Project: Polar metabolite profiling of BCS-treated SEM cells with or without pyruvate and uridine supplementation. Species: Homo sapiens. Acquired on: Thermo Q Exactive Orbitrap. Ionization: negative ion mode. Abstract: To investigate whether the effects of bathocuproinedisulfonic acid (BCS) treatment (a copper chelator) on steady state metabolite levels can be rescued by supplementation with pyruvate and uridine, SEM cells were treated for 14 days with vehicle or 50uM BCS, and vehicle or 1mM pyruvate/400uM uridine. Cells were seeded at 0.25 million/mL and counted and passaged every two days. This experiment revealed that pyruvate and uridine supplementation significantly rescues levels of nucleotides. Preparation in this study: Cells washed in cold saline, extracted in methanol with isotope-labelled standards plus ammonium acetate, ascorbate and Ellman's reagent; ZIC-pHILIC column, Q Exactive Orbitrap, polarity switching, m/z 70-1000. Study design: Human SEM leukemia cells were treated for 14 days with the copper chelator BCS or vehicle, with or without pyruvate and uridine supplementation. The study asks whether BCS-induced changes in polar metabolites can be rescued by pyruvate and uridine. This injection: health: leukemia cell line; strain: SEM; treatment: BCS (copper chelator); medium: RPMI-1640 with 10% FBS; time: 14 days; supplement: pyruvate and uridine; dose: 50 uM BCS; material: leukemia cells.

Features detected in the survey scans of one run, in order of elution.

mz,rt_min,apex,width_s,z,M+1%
270.171,2.06,1.1e5,8,-,-
500.279,2.06,8.5e4,7,-,-
386.934,2.06,8.5e4,9,-,-
257.239,2.06,5.7e4,12,-,-
237.124,2.06,3.4e5,31,-,-
253.144,2.06,2.3e5,8,-,-
138.002,2.06,1.9e5,12,-,-
485.084,2.06,1.3e5,8,-,-
307.213,2.06,1.1e5,7,-,-
215.129,2.06,8.3e4,15,-,-
127.040,2.06,8.2e4,68,-,-
287.223,2.06,8.1e4,12,-,-
273.134,2.06,7.8e4,6,-,-
395.968,2.06,6.7e4,3,-,-
197.155,2.06,6.6e4,13,-,-
478.294,2.06,6.6e4,7,-,-
464.315,2.06,6.6e4,6,-,-
376.992,2.06,6.5e4,7,-,-
297.171,2.06,5.6e4,4,-,-
346.051,2.08,9.6e5,15,1,17
354.962,2.08,7.3e5,9,1,16
302.061,2.08,5.4e5,15,1,16
482.254,2.08,2.9e5,13,1,22
262.064,2.08,2.7e5,7,1,11
270.207,2.09,8.6e5,7,1,16
498.289,2.09,7.0e5,7,1,28
584.358,2.09,4.2e5,10,1,30
591.944,2.09,3.3e5,9,1,25
155.108,2.09,1.5e5,24,-,-
240.160,2.09,1.4e5,7,-,-
306.994,2.09,1.2e5,7,-,-
303.948,2.09,1.1e5,7,-,-
776.564,2.09,9.5e4,19,-,-
239.140,2.09,9.4e4,19,-,-
437.267,2.09,8.6e4,9,-,-
227.038,2.09,8.0e4,7,-,-
395.020,2.09,7.9e4,9,-,-
93.001,2.09,7.7e4,16,-,-
435.252,2.09,7.3e4,9,-,-
229.181,2.09,7.1e4,6,-,-
345.001,2.09,6.2e4,7,-,-
126.011,2.09,5.4e4,6,-,-
449.048,2.11,1.3e5,9,-,-
301.011,2.11,1.2e5,7,-,-
354.001,2.11,5.5e4,6,-,-
212.012,2.11,1.1e6,9,1,9
201.113,2.11,4.5e5,10,-,-
166.040,2.11,3.2e5,9,-,-
149.010,2.11,3.2e5,9,-,-
177.092,2.11,3.2e5,10,-,-
221.082,2.11,2.9e5,7,-,-
199.134,2.11,1.7e5,18,-,-
153.092,2.11,1.5e5,16,-,-
249.171,2.11,1.4e5,16,-,-
279.044,2.11,1.4e5,6,-,-
256.155,2.11,7.8e4,7,-,-
717.530,2.11,7.5e4,18,-,-
970.726,2.11,6.7e4,15,-,-
159.066,2.11,6.3e4,16,-,-
417.074,2.11,5.8e4,6,-,-
471.069,2.13,1.7e5,8,1,26
582.342,2.13,1.1e5,9,1,50
256.192,2.14,2.4e5,7,1,14
318.968,2.14,2.1e5,9,1,21
362.958,2.14,1.4e5,9,1,10
215.165,2.14,1.3e5,10,-,-
125.097,2.14,1.2e5,9,-,-
279.000,2.14,1.0e5,6,-,-
463.064,2.14,9.6e4,10,1,25
282.021,2.14,9.5e4,5,-,-
806.560,2.14,8.6e4,13,-,-
139.076,2.14,6.9e4,19,-,-
247.055,2.14,6.1e4,6,-,-
323.035,2.14,6.0e4,7,-,-
238.128,2.14,5.4e4,7,-,-
344.027,2.16,4.2e5,7,1,13
556.327,2.16,2.5e5,9,1,38
409.236,2.16,6.9e4,9,-,-
446.898,2.16,5.9e4,10,-,-
168.984,2.16,1.5e5,7,-,-
184.020,2.16,1.4e5,6,-,-
163.113,2.16,1.1e5,65,-,-
211.098,2.16,9.5e4,18,-,-
169.123,2.16,9.5e4,18,-,-
137.024,2.16,7.0e4,15,-,-
248.048,2.16,5.9e4,6,-,-
378.023,2.18,2.0e5,7,-,-
334.034,2.18,5.5e4,6,-,-
214.018,2.19,3.6e5,7,-,-
141.092,2.19,1.8e5,16,-,-
214.181,2.19,1.7e5,9,-,-
307.112,2.19,1.4e5,7,1,10
482.756,2.19,1.3e5,18,-,-
170.985,2.19,1.2e5,9,-,-
154.006,2.19,9.9e4,6,-,-
272.050,2.19,9.9e4,6,-,-
227.129,2.19,8.9e4,22,-,-
167.108,2.19,8.1e4,13,-,-
263.023,2.19,7.4e4,7,-,-
746.564,2.19,7.4e4,28,-,-
185.987,2.19,7.4e4,7,-,-
241.108,2.19,6.7e4,13,-,-
389.126,2.19,6.6e4,9,-,-
272.062,2.21,2.4e5,7,1,11
349.992,2.21,1.0e5,7,-,-
438.991,2.21,7.8e4,9,-,-
465.145,2.21,5.8e4,6,-,-
393.981,2.21,9.0e5,7,1,16
197.996,2.21,5.7e5,9,1,9
224.039,2.21,3.1e5,6,-,-
185.118,2.21,2.6e5,21,-,-
264.160,2.21,2.0e5,28,-,-
136.040,2.21,1.6e5,13,-,-
243.174,2.21,1.5e5,6,-,-
268.028,2.21,1.4e5,6,-,-
517.988,2.21,1.3e5,7,1,18
213.023,2.21,1.3e5,7,-,-
465.018,2.21,1.3e5,7,1,21
254.052,2.21,7.8e4,6,-,-
151.010,2.21,7.8e4,6,-,-
256.028,2.21,7.2e4,6,-,-
489.025,2.21,7.1e4,6,-,-
187.007,2.21,6.1e4,6,-,-
394.965,2.23,2.7e5,3,-,-
285.218,2.23,2.0e5,6,1,16
321.001,2.23,1.3e5,7,-,-
241.192,2.23,7.8e4,6,-,-
448.307,2.24,5.4e5,7,1,31
182.038,2.24,5.2e5,9,-,-
322.073,2.24,2.3e5,6,1,24
184.035,2.24,1.6e5,9,-,-
103.040,2.24,1.1e5,67,-,-
289.932,2.24,9.0e4,9,-,-
268.072,2.24,7.8e4,6,-,-
341.282,2.24,6.3e4,6,-,-
227.092,2.24,6.2e4,10,-,-
201.150,2.24,6.0e4,10,-,-
258.921,2.24,5.9e4,10,-,-
225.008,2.24,5.8e4,7,-,-
804.581,2.24,5.4e4,7,-,-
413.064,2.26,4.5e5,6,1,20
233.039,2.26,6.4e4,9,-,-
521.993,2.26,5.3e4,7,-,-
312.055,2.26,5.6e5,7,1,13
366.063,2.26,3.4e5,7,1,22
268.064,2.26,1.9e5,7,1,15
184.017,2.26,1.8e5,6,-,-
435.033,2.26,1.1e5,6,-,-
728.563,2.26,9.7e4,16,-,-
145.123,2.26,8.9e4,15,-,-
113.061,2.26,7.9e4,16,-,-
197.118,2.26,7.6e4,22,-,-
369.073,2.26,7.4e4,5,-,-
117.056,2.26,6.9e4,9,-,-
126.905,2.26,5.9e4,15,-,-
261.946,2.26,5.6e4,9,-,-
115.004,2.26,5.3e4,12,-,-
295.898,2.28,4.8e5,8,1,9
681.047,2.28,1.1e5,6,1,34
265.029,2.29,6.2e5,6,1,14
197.082,2.29,1.0e5,18,-,-
213.113,2.29,8.1e4,15,-,-
131.035,2.29,7.9e4,15,-,-
235.031,2.29,6.6e4,4,-,-
309.019,2.29,6.5e4,7,-,-
100.985,2.29,5.5e4,9,-,-
514.284,2.31,1.3e5,6,1,34
536.044,2.31,1.2e5,6,-,-
318.985,2.31,2.8e5,6,1,12
449.048,2.31,2.4e5,5,1,23
149.993,2.31,2.0e5,6,-,-
185.028,2.31,1.9e5,7,-,-
207.012,2.31,1.9e5,7,-,-
145.087,2.31,1.7e5,10,-,-
127.076,2.31,1.4e5,27,-,-
112.985,2.31,1.2e5,54,-,-
170.028,2.31,1.0e5,34,-,-
175.098,2.31,1.0e5,7,-,-
547.952,2.31,9.6e4,3,-,-
182.989,2.31,8.5e4,24,-,-
155.018,2.31,7.9e4,6,-,-
535.023,2.31,6.1e4,4,-,-
533.008,2.31,6.0e4,6,-,-
167.071,2.31,5.3e4,13,-,-
246.023,2.31,5.3e4,4,-,-
561.970,2.33,3.5e5,7,1,27
274.000,2.33,7.8e4,6,-,-
425.081,2.33,7.2e4,4,-,-
417.007,2.33,6.1e4,6,-,-
197.987,2.34,1.2e6,34,-,-
503.981,2.34,9.5e5,6,1,22
171.103,2.34,9.2e5,15,-,-
236.002,2.34,8.6e5,6,1,10
276.011,2.34,6.0e5,6,2,41
165.103,2.34,3.8e5,7,-,-
279.992,2.34,3.3e5,6,1,11
163.076,2.34,2.8e5,7,-,-
178.983,2.34,2.6e5,7,-,-
277.010,2.34,2.5e5,3,2,28
241.084,2.34,2.4e5,3,-,-
